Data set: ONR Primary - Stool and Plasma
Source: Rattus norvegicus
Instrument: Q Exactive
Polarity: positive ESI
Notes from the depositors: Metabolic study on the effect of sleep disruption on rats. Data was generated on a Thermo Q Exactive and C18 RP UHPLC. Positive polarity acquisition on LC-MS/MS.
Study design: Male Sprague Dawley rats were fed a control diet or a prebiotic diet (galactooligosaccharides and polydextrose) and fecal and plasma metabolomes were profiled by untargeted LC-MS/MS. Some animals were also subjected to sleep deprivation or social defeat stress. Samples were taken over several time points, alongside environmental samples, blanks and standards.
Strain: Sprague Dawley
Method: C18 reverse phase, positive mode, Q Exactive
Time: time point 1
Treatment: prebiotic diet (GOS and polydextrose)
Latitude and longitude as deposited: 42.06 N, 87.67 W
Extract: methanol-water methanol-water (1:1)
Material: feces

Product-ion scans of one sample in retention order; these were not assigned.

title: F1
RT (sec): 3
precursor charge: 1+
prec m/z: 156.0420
m/z, intensidade
55.9352, 30
72.9378, 312
73.9384, 19
74.0970, 138
74.9382, 24
90.9480, 137
108.9584, 48
112.0527, 21
113.9640, 557
114.9654, 39
115.9642, 54
130.0630, 137
131.9742, 418
132.9590, 27
133.9740, 32
146.9612, 25
149.9846, 24
156.0420, 1000

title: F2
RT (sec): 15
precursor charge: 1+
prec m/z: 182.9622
m/z, intensidade
105.0036, 41
116.9884, 57
134.9988, 844
135.9996, 100
144.9830, 61
153.0094, 646
154.0101, 73
158.0149, 30
162.9937, 1000
163.9944, 116
172.9776, 132
176.0252, 23

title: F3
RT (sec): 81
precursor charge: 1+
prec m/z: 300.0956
m/z, intensidade
70.0658, 73
84.0814, 138
86.0970, 52
102.0616, 36
133.0315, 72
156.0786, 44
180.0003, 38
283.1096, 42
300.0951, 1000

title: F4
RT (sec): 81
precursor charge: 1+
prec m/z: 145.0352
m/z, intensidade
84.9603, 132
97.0080, 95
102.9705, 25
118.0653, 65
121.9663, 38
122.0193, 1000
145.0350, 54

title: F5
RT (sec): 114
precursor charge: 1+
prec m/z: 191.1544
m/z, intensidade
80.0499, 27
106.8537, 29
109.0938, 33
133.0648, 46
135.0442, 33
146.0599, 621
146.0966, 60
164.1062, 57
191.1541, 1000

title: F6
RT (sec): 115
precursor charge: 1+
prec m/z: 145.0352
m/z, intensidade
84.9603, 120
97.0081, 74
102.9707, 31
118.0654, 50
121.9664, 49
122.0194, 1000
145.0351, 46

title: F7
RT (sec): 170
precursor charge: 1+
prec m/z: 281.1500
m/z, intensidade
70.0657, 472
72.0814, 363
84.0812, 1000
86.0968, 529
94.0654, 724
99.1270, 284
100.0762, 321
116.0717, 300
120.0804, 491
122.0602, 765
207.1493, 637
221.1020, 308
222.0782, 563
235.0872, 465
237.1018, 959
253.1546, 332
263.0823, 411

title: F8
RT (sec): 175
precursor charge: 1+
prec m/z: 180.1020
m/z, intensidade
55.0549, 81
56.9655, 39
80.0500, 294
84.0812, 38
93.0704, 43
94.0654, 47
101.0600, 128
105.0696, 40
120.0807, 183
121.1016, 43
133.1013, 39
137.0598, 61
138.0914, 132
152.0703, 39
152.1066, 86
162.0910, 48
174.9842, 73
180.1004, 1000

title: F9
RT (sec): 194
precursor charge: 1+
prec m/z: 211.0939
m/z, intensidade
55.0551, 58
67.0548, 50
81.0343, 75
82.0653, 70
83.0863, 65
84.0813, 148
94.0657, 67
121.1018, 54
125.0156, 53
148.0529, 54
148.1119, 161
149.1147, 50
178.0458, 82
195.2229, 59
211.0942, 1000

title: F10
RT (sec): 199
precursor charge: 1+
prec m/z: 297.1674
m/z, intensidade
84.0811, 129
86.0971, 75
122.0603, 56
124.0764, 56
128.1261, 52
146.9385, 57
178.1233, 54
196.1328, 48
279.1571, 140
297.1655, 1000

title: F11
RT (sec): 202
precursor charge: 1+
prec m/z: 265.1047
m/z, intensidade
63.9873, 50
70.0658, 100
81.9804, 67
84.0814, 144
86.0974, 66
112.0133, 65
136.0767, 64
164.1425, 79
265.1035, 1000

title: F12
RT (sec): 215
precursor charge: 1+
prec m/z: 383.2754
m/z, intensidade
70.0658, 69
84.0813, 117
86.0970, 164
111.0188, 55
116.0704, 79
141.8570, 63
240.1580, 73
263.0190, 66
383.2762, 1000
